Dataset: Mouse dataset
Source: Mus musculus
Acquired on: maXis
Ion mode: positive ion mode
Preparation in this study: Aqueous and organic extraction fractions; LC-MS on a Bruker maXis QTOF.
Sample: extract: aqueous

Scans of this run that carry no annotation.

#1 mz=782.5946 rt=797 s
124.997 = 4 | 135.975 = 4 | 146.978 = 12 |
184.073 = 100 | 185.075 = 7 | 200.994 = 4 |
335.329 = 4 | 601.532 = 6 | 641.583 = 20 |
642.579 = 7 | 643.589 = 4 | 721.468 = 5 |
762.991 = 4 | 780.538 = 6

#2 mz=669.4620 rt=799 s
102.064 = 8 | 107.966 = 5 | 134.021 = 7 |
188.968 = 7 | 247.855 = 6 | 256.163 = 5 |
264.273 = 6 | 267.215 = 6 | 417.737 = 6 |
426.285 = 8 | 438.231 = 8 | 456.686 = 6 |
468.909 = 7 | 489.316 = 6 | 495.756 = 5 |
496.337 = 9 | 544.977 = 5 | 556.100 = 5 |
559.013 = 7 | 598.103 = 6 | 599.993 = 7 |
606.156 = 11 | 610.579 = 7 | 622.029 = 18 |
624.297 = 5 | 633.941 = 8 | 656.685 = 7 |
669.468 = 100

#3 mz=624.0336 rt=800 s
477.988 = 6 | 540.005 = 13 | 558.016 = 5 |
622.028 = 100

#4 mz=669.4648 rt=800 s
174.157 = 5 | 184.074 = 5 | 209.965 = 5 |
235.016 = 6 | 239.893 = 6 | 245.080 = 7 |
265.076 = 5 | 281.060 = 6 | 319.226 = 5 |
348.987 = 6 | 351.214 = 8 | 401.792 = 5 |
402.654 = 7 | 409.101 = 5 | 435.286 = 5 |
535.720 = 7 | 540.004 = 5 | 540.123 = 9 |
563.370 = 6 | 618.220 = 6 | 622.032 = 8 |
623.028 = 8 | 652.311 = 7 | 656.267 = 5 |
666.441 = 6 | 666.637 = 5 | 667.860 = 6 |
669.461 = 100

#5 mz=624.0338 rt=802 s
455.985 = 4 | 477.988 = 6 | 540.006 = 13 |
558.014 = 4 | 622.028 = 100

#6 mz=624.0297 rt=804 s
477.988 = 5 | 540.005 = 11 | 622.028 = 100

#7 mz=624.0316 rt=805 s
393.970 = 5 | 455.988 = 4 | 475.997 = 5 |
477.990 = 6 | 540.006 = 15 | 558.015 = 7 |
622.029 = 100

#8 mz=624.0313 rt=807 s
393.968 = 4 | 477.987 = 6 | 540.005 = 16 |
622.028 = 100

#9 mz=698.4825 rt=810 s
173.032 = 4 | 228.954 = 5 | 253.910 = 4 |
297.826 = 5 | 314.984 = 4 | 364.932 = 4 |
369.119 = 5 | 374.826 = 4 | 418.766 = 5 |
439.289 = 6 | 446.224 = 4 | 466.030 = 6 |
479.779 = 4 | 522.286 = 6 | 524.016 = 6 |
529.327 = 4 | 543.394 = 7 | 568.616 = 5 |
575.394 = 7 | 602.594 = 4 | 616.989 = 5 |
654.351 = 5 | 659.416 = 5 | 660.715 = 5 |
680.510 = 4 | 695.607 = 5 | 696.468 = 4 |
698.481 = 100

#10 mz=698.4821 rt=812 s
184.886 = 8 | 190.921 = 7 | 217.128 = 7 |
223.107 = 7 | 239.966 = 6 | 240.244 = 6 |
260.845 = 7 | 302.948 = 6 | 306.070 = 6 |
346.878 = 6 | 388.775 = 7 | 398.182 = 8 |
400.278 = 6 | 404.754 = 7 | 429.294 = 10 |
442.691 = 8 | 449.657 = 6 | 495.180 = 8 |
517.874 = 7 | 546.679 = 6 | 583.466 = 6 |
600.515 = 7 | 615.961 = 6 | 627.882 = 7 |
630.973 = 8 | 657.435 = 6 | 696.484 = 6 |
698.487 = 100

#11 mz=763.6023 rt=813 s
119.958 = 4 | 123.116 = 4 | 124.997 = 7 |
131.084 = 4 | 184.074 = 100 | 184.143 = 4 |
185.076 = 16 | 253.143 = 4 | 524.366 = 5 |
574.315 = 4 | 622.623 = 6 | 761.579 = 4

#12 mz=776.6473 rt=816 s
124.997 = 9 | 145.102 = 6 | 146.982 = 20 |
183.102 = 7 | 184.072 = 100 | 187.079 = 6 |
239.239 = 6 | 252.881 = 7 | 264.266 = 6 |
265.251 = 8 | 279.265 = 8 | 301.294 = 6 |
361.269 = 8 | 392.286 = 7 | 403.210 = 6 |
408.784 = 7 | 414.777 = 6 | 443.274 = 7 |
471.796 = 7 | 506.345 = 6 | 538.432 = 7 |
550.992 = 6 | 593.581 = 7 | 594.577 = 10 |
597.489 = 9 | 611.540 = 7 | 621.401 = 7 |
633.576 = 6
